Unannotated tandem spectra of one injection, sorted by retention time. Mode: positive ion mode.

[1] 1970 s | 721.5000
(104.9445, 19)
(123.0415, 55)
(137.0573, 52)
(142.0967, 21)
(150.9590, 23)
(164.8981, 16)
(181.0865, 26)
(195.0990, 44)
(197.0776, 45)
(200.8338, 20)
(211.0931, 32)
(229.1157, 17)
(234.2122, 18)
(255.1187, 48)
(278.2402, 17)
(287.1922, 16)
(317.0821, 18)
(343.1304, 26)
(351.1841, 20)
(357.1487, 69)
(371.1620, 100)
(372.1628, 57)
(410.1722, 20)
(475.7855, 19)
(556.9783, 18)
(595.3306, 40)
(661.4387, 25)

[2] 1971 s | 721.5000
(269.2257, 4)
(371.2616, 5)
(373.2058, 10)
(387.1977, 6)
(417.4299, 5)
(475.3406, 3)
(507.2289, 4)
(515.3884, 6)
(531.3489, 4)
(535.4180, 5)
(585.3445, 9)
(589.4995, 7)
(591.4393, 12)
(595.4003, 19)
(597.4808, 4)
(603.6036, 4)
(605.6664, 9)
(619.6211, 4)
(633.4937, 9)
(636.2695, 15)
(637.1968, 6)
(643.6600, 6)
(647.3304, 11)
(658.5913, 4)
(661.0087, 10)
(661.6263, 25)
(663.4562, 12)
(664.4380, 4)
(673.4788, 4)
(675.4413, 6)
(685.3359, 6)
(702.7115, 8)
(703.5593, 31)
(704.4833, 13)
(713.1395, 4)
(721.4918, 100)

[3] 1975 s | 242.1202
(74.1053, 2)
(80.9978, 5)
(98.0051, 10)
(103.0318, 3)
(110.1144, 1)
(111.0802, 4)
(112.0165, 1)
(117.0171, 2)
(123.1440, 3)
(125.0952, 1)
(126.1020, 3)
(128.1450, 7)
(133.1693, 5)
(136.0510, 2)
(138.0123, 3)
(140.0083, 7)
(142.9707, 3)
(153.1009, 5)
(154.1125, 2)
(159.1268, 3)
(164.1602, 6)
(165.2112, 4)
(169.1488, 24)
(171.1265, 1)
(180.2132, 1)
(182.0520, 100)
(183.1492, 13)
(184.2019, 12)
(185.0182, 2)
(196.1680, 10)
(200.1996, 15)
(205.9969, 10)
(223.9888, 53)
(225.1531, 32)

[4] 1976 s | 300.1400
(111.1379, 14)
(114.0478, 28)
(122.9356, 12)
(125.1021, 8)
(139.0391, 8)
(163.0922, 20)
(168.1767, 8)
(171.1957, 13)
(185.0086, 5)
(198.1102, 6)
(204.1515, 13)
(208.1790, 30)
(211.8208, 31)
(226.2288, 3)
(236.7362, 10)
(239.9316, 100)
(256.1753, 11)
(258.2866, 31)
(263.9483, 8)
(272.2950, 6)
(282.2400, 83)
(283.1546, 51)

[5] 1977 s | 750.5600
(330.2611, 9)
(385.0298, 14)
(390.3542, 12)
(430.3235, 10)
(476.2382, 11)
(503.4969, 9)
(506.2422, 17)
(529.1786, 11)
(537.2385, 10)
(555.9519, 16)
(576.3120, 14)
(613.7407, 18)
(614.7243, 12)
(618.2227, 10)
(620.3250, 16)
(629.0103, 11)
(652.6496, 18)
(662.3426, 14)
(663.3699, 26)
(665.1000, 50)
(672.7740, 11)
(676.4309, 17)
(689.6168, 9)
(690.6560, 43)
(691.6611, 24)
(692.4294, 77)
(693.1692, 26)
(703.6923, 9)
(705.1959, 16)
(714.4490, 9)
(715.7273, 24)
(716.7438, 9)
(718.7923, 12)
(731.3914, 19)
(732.3893, 100)
(733.5269, 78)

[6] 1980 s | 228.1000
(81.0946, 4)
(108.0333, 2)
(111.1256, 10)
(112.0263, 6)
(113.1194, 3)
(114.0835, 14)
(115.9910, 5)
(122.0275, 4)
(123.0978, 10)
(137.0651, 3)
(139.1572, 6)
(140.1335, 9)
(142.0146, 7)
(149.0108, 3)
(150.0552, 8)
(151.9893, 12)
(154.0387, 8)
(164.9808, 18)
(165.9824, 4)
(168.0806, 100)
(168.9543, 11)
(170.0397, 70)
(171.1596, 5)
(182.0839, 32)
(184.0173, 12)
(186.0547, 40)
(187.0742, 33)
(191.1107, 6)
(192.1763, 63)
(193.2360, 12)
(193.9192, 2)
(196.1767, 11)
(198.7953, 3)
(200.1944, 6)
(210.0505, 100)
(211.1224, 66)

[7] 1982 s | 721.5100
(120.9438, 16)
(123.0414, 59)
(137.0576, 34)
(165.9828, 17)
(195.0993, 43)
(197.0779, 53)
(206.7582, 16)
(211.0941, 29)
(216.2075, 17)
(217.8950, 14)
(254.7771, 17)
(255.1198, 36)
(267.1220, 19)
(271.1132, 23)
(357.1460, 58)
(358.1550, 23)
(371.1633, 100)
(372.1666, 44)
(373.1558, 23)
(385.1863, 26)
(386.1859, 17)
(539.4403, 19)
(591.3056, 20)
(595.3389, 43)
(605.3673, 26)
(661.4403, 34)

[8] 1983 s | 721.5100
(255.2505, 4)
(385.3239, 4)
(443.2416, 4)
(447.4390, 5)
(459.4302, 5)
(475.3931, 7)
(477.4282, 4)
(489.4253, 4)
(515.2916, 3)
(531.3047, 9)
(547.4745, 6)
(585.2420, 7)
(586.2073, 6)
(589.4543, 3)
(591.4517, 11)
(595.2546, 12)
(597.6100, 5)
(607.4456, 4)
(633.1299, 5)
(633.7379, 5)
(636.2834, 17)
(637.2672, 4)
(647.3466, 12)
(660.5950, 6)
(661.4747, 26)
(662.7903, 7)
(663.5109, 10)
(664.3464, 6)
(675.6469, 4)
(685.6558, 6)
(687.2333, 4)
(694.5903, 5)
(702.7053, 11)
(703.6470, 32)
(704.6897, 9)
(721.5172, 100)

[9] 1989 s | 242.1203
(97.9554, 13)
(106.0546, 1)
(111.0119, 2)
(112.1006, 1)
(113.9078, 1)
(123.1324, 1)
(124.1639, 1)
(125.0909, 2)
(130.1422, 1)
(138.1594, 4)
(149.0753, 4)
(150.0828, 3)
(152.1539, 2)
(154.0569, 4)
(164.1099, 2)
(166.1694, 1)
(168.0497, 1)
(169.1290, 12)
(180.1448, 4)
(182.0009, 100)
(183.1246, 13)
(189.1477, 2)
(194.1520, 1)
(195.0772, 3)
(196.2008, 11)
(198.2382, 4)
(200.1745, 16)
(200.9315, 4)
(201.7810, 1)
(207.1261, 4)
(214.2654, 3)
(224.0067, 73)
(225.1520, 21)

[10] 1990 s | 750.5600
(223.0801, 8)
(404.4245, 10)
(471.4033, 11)
(477.4424, 8)
(532.4887, 12)
(549.1465, 9)
(564.9423, 7)
(577.3705, 7)
(592.7943, 14)
(596.0236, 11)
(614.2438, 24)
(615.1336, 8)
(618.4959, 12)
(620.3646, 8)
(626.5966, 20)
(630.4670, 8)
(631.6073, 9)
(662.4308, 17)
(663.4050, 51)
(665.2848, 32)
(666.1236, 12)
(668.6343, 7)
(676.1542, 23)
(677.5488, 7)
(687.5524, 14)
(690.1125, 31)
(691.0983, 20)
(692.3442, 38)
(693.2465, 23)
(702.3676, 9)
(706.4777, 8)
(714.3495, 10)
(715.4260, 21)
(718.8931, 9)
(732.3719, 100)
(733.4606, 31)

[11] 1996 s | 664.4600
(377.2517, 2)
(395.2647, 6)
(439.2027, 2)
(440.2055, 4)
(495.2653, 27)
(496.2683, 61)
(551.3282, 23)
(552.3317, 100)
(607.3906, 6)
(608.3942, 58)
(629.5344, 7)
(647.5457, 14)
(664.4615, 13)

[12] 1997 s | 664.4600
(551.2542, 5)
(552.2367, 19)
(607.4506, 15)
(608.3045, 100)
(629.4079, 11)
(646.4366, 9)
(647.3928, 9)

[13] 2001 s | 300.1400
(71.9227, 5)
(81.0909, 5)
(84.0191, 14)
(98.0818, 8)
(118.9613, 13)
(125.0871, 10)
(155.8770, 10)
(160.0488, 15)
(161.0860, 17)
(168.0123, 9)
(172.0754, 14)
(182.1983, 6)
(187.1359, 27)
(193.9993, 7)
(212.2277, 6)
(224.2734, 4)
(225.1978, 3)
(226.0683, 21)
(237.1725, 16)
(240.1702, 28)
(242.1495, 26)
(245.0360, 18)
(246.2730, 7)
(254.3005, 13)
(264.1736, 11)
(265.1948, 8)
(269.8300, 14)
(282.3147, 74)
(283.1635, 100)

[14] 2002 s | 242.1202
(98.1048, 8)
(105.0763, 2)
(105.9980, 5)
(110.1335, 3)
(114.1496, 2)
(121.1122, 3)
(123.0904, 4)
(129.0954, 3)
(137.0508, 2)
(139.0608, 3)
(140.1845, 2)
(141.9883, 4)
(149.1691, 2)
(159.8263, 4)
(160.8547, 2)
(164.0448, 2)
(165.0138, 2)
(165.9340, 2)
(168.0037, 6)
(169.1539, 30)
(172.1112, 2)
(178.0902, 2)
(181.9538, 100)
(183.1211, 19)
(184.2022, 14)
(185.1103, 2)
(196.1966, 19)
(197.1740, 3)
(199.2213, 4)
(200.0925, 19)
(206.0608, 12)
(207.0663, 6)
(210.1293, 4)
(223.1674, 13)
(224.1554, 86)
(225.1845, 24)

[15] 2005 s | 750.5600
(355.2262, 19)
(407.2538, 12)
(416.0413, 12)
(417.2262, 14)
(423.1940, 14)
(430.3138, 15)
(517.2599, 26)
(520.5911, 12)
(536.3350, 14)
(545.4680, 12)
(554.4627, 14)
(557.1906, 16)
(589.4296, 15)
(613.9838, 50)
(615.1196, 23)
(626.6703, 14)
(632.5143, 12)
(658.3870, 17)
(662.4535, 44)
(663.5339, 18)
(664.7471, 11)
(665.4833, 63)
(676.5446, 12)
(690.2971, 78)
(691.1886, 33)
(692.3007, 90)
(693.3400, 13)
(706.9271, 12)
(707.7802, 15)
(709.3607, 13)
(713.8799, 16)
(714.9873, 25)
(715.6899, 20)
(731.9713, 39)
(732.7009, 100)
(733.6226, 58)

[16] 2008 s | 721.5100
(103.0305, 14)
(105.0837, 15)
(122.8704, 16)
(123.0416, 39)
(137.0576, 30)
(155.1113, 15)
(179.0705, 27)
(181.0831, 30)
(195.0989, 27)
(197.0787, 53)
(223.9079, 19)
(237.1091, 23)
(255.1197, 29)
(271.1133, 19)
(295.1552, 21)
(357.1458, 71)
(366.4440, 17)
(371.1610, 100)
(372.1683, 43)
(385.1802, 36)
(497.4515, 19)
(549.3151, 24)
(595.3370, 35)
(605.3669, 28)
(653.1120, 21)
(661.4493, 24)

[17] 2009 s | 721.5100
(255.0818, 8)
(267.0525, 9)
(269.0217, 8)
(309.0492, 8)
(371.1144, 12)
(387.1483, 10)
(407.1867, 10)
(443.0440, 10)
(469.3813, 10)
(489.1465, 20)
(527.4213, 9)
(531.3077, 9)
(533.3306, 18)
(547.1367, 10)
(563.3256, 8)
(575.6947, 10)
(585.0891, 26)
(587.5258, 10)
(589.1503, 17)
(591.2883, 26)
(593.3273, 8)
(595.3085, 33)
(605.3174, 13)
(633.2704, 17)
(636.1761, 35)
(637.0771, 12)
(639.6588, 10)
(647.3434, 23)
(661.2263, 100)
(663.3784, 36)
(675.4426, 12)
(685.1933, 23)
(689.3998, 10)
(702.5834, 41)
(703.4500, 67)
(704.4365, 38)

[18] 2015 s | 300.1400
(101.0965, 7)
(123.0496, 16)
(136.0885, 3)
(138.1373, 6)
(152.0290, 10)
(168.0695, 27)
(173.1805, 5)
(175.1519, 20)
(197.2318, 32)
(202.0631, 7)
(213.1813, 6)
(223.0799, 5)
(239.8540, 100)
(241.1136, 6)
(258.2625, 26)
(283.1338, 53)

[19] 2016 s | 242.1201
(97.0645, 3)
(98.1025, 12)
(107.0374, 2)
(108.1211, 2)
(111.1437, 2)
(114.0943, 4)
(120.9521, 2)
(122.8715, 9)
(128.0613, 8)
(135.1584, 2)
(138.9908, 4)
(140.1805, 2)
(140.9625, 2)
(143.9072, 2)
(152.9329, 5)
(154.1466, 2)
(167.1135, 5)
(168.8051, 16)
(179.1166, 5)
(182.0027, 100)
(183.0917, 15)
(184.2029, 14)
(185.1049, 4)
(191.1345, 4)
(196.1331, 22)
(197.0457, 4)
(198.2274, 5)
(199.0513, 3)
(200.1648, 4)
(200.9598, 4)
(206.0855, 10)
(209.9789, 4)
(214.0947, 4)
(223.2310, 15)
(224.1664, 66)
(225.1334, 25)

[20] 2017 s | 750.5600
(281.0750, 14)
(320.3154, 11)
(364.2228, 11)
(390.4238, 18)
(448.4800, 14)
(462.4597, 12)
(519.3051, 14)
(520.2274, 12)
(552.6024, 12)
(555.1880, 20)
(561.7049, 12)
(563.9122, 12)
(614.3475, 30)
(615.2307, 14)
(624.5123, 11)
(626.5506, 18)
(644.5762, 14)
(663.6257, 31)
(664.5066, 21)
(665.5121, 45)
(669.6765, 13)
(673.6088, 13)
(675.8174, 11)
(676.5697, 19)
(690.4160, 63)
(691.3984, 22)
(692.3424, 100)
(693.2424, 14)
(707.6505, 14)
(714.2439, 12)
(715.0095, 13)
(715.6252, 32)
(720.6485, 19)
(732.0574, 44)
(732.7220, 90)
(733.6061, 13)

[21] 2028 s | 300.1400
(122.0760, 17)
(149.9993, 7)
(154.9933, 3)
(166.8291, 14)
(168.1669, 7)
(170.0801, 6)
(171.2007, 5)
(180.2169, 15)
(182.9666, 9)
(194.1317, 7)
(210.0854, 31)
(240.2816, 32)
(245.1117, 53)
(283.1055, 100)

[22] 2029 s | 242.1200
(98.0203, 6)
(106.0314, 4)
(109.0308, 2)
(119.9808, 3)
(121.1533, 5)
(122.0073, 3)
(128.1165, 7)
(137.0474, 4)
(140.0291, 2)
(145.1019, 3)
(151.9309, 6)
(153.1460, 2)
(156.1061, 3)
(157.0419, 3)
(162.0718, 4)
(164.0883, 4)
(168.1932, 3)
(169.1897, 23)
(178.1989, 5)
(181.9968, 100)
(183.0939, 14)
(184.1080, 7)
(194.1464, 2)
(195.1425, 3)
(196.1101, 11)
(199.2370, 5)
(200.0923, 11)
(206.1509, 10)
(207.2362, 5)
(210.1490, 3)
(211.9652, 3)
(213.1700, 7)
(223.2281, 7)
(224.1283, 80)
(225.1169, 27)
(228.1096, 4)

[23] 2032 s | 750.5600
(194.1190, 13)
(239.1341, 12)
(341.2347, 13)
(417.2729, 13)
(451.3484, 14)
(506.3801, 13)
(518.2615, 13)
(548.3105, 17)
(560.4265, 15)
(562.3221, 21)
(577.4049, 12)
(614.0670, 45)
(615.0753, 43)
(618.4915, 13)
(620.5600, 32)
(626.5357, 20)
(662.2717, 15)
(663.4717, 47)
(664.6175, 40)
(665.4429, 44)
(669.3391, 18)
(676.3594, 15)
(687.3329, 21)
(688.5333, 18)
(690.1380, 84)
(691.2908, 21)
(692.2986, 74)
(693.3457, 32)
(706.4651, 21)
(712.6128, 12)
(714.7017, 24)
(715.5383, 27)
(718.3134, 13)
(731.6075, 38)
(732.5302, 100)
(733.5803, 35)

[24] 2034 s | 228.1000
(94.9890, 1)
(107.9245, 10)
(109.1147, 4)
(111.1068, 3)
(112.1350, 3)
(114.0819, 2)
(123.1108, 3)
(124.0483, 11)
(126.0080, 8)
(132.0014, 1)
(133.0706, 3)
(133.9780, 5)
(136.0730, 5)
(139.1615, 1)
(140.1622, 9)
(144.1736, 6)
(152.1634, 7)
(156.1844, 9)
(168.0927, 52)
(170.0469, 34)
(171.1769, 5)
(175.1072, 3)
(183.0907, 2)
(187.0465, 30)
(187.9247, 5)
(196.0765, 5)
(208.9069, 1)
(210.0700, 100)
(211.1963, 88)
(213.2367, 1)

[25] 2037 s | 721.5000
(102.9603, 16)
(123.0415, 55)
(124.8766, 16)
(137.0569, 36)
(138.0661, 15)
(142.0026, 16)
(175.0255, 18)
(181.0840, 47)
(195.1005, 20)
(197.0784, 58)
(239.1268, 26)
(249.8932, 17)
(255.1196, 33)
(269.1348, 24)
(276.7560, 19)
(312.2927, 15)
(343.1338, 28)
(351.1445, 18)
(351.1816, 15)
(357.1453, 59)
(358.1476, 22)
(371.1619, 100)
(372.1678, 61)
(373.1595, 19)
(382.8764, 19)
(385.1783, 33)
(422.0263, 15)
(469.1879, 24)
(482.9548, 17)
(544.5680, 19)
(595.3311, 26)
(661.4415, 24)
(676.6339, 19)
(679.3904, 16)
(697.9769, 17)

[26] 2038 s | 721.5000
(269.2191, 13)
(283.1364, 10)
(319.0950, 11)
(345.2047, 15)
(353.0877, 12)
(401.2050, 11)
(442.3035, 10)
(477.3010, 11)
(517.4062, 10)
(520.2507, 11)
(533.3600, 20)
(559.2490, 10)
(563.3082, 11)
(574.5709, 10)
(575.5469, 13)
(585.3688, 26)
(586.1401, 15)
(591.3060, 27)
(595.2430, 31)
(605.2534, 17)
(617.3332, 13)
(633.3764, 14)
(635.7561, 23)
(636.4391, 29)
(647.3651, 25)
(659.5281, 10)
(660.5825, 13)
(661.4742, 100)
(662.4587, 14)
(663.4266, 35)
(675.5564, 16)
(677.5657, 10)
(685.4980, 23)
(702.7758, 61)
(703.5522, 65)
(704.4322, 26)

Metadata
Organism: Homo sapiens
MS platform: LTQ Velos ETD
Preparation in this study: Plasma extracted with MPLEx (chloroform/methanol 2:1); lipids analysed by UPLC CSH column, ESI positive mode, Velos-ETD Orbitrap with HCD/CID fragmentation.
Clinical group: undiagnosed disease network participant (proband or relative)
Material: blood plasma
Method: LC-MS/MS lipidomics, positive mode
Data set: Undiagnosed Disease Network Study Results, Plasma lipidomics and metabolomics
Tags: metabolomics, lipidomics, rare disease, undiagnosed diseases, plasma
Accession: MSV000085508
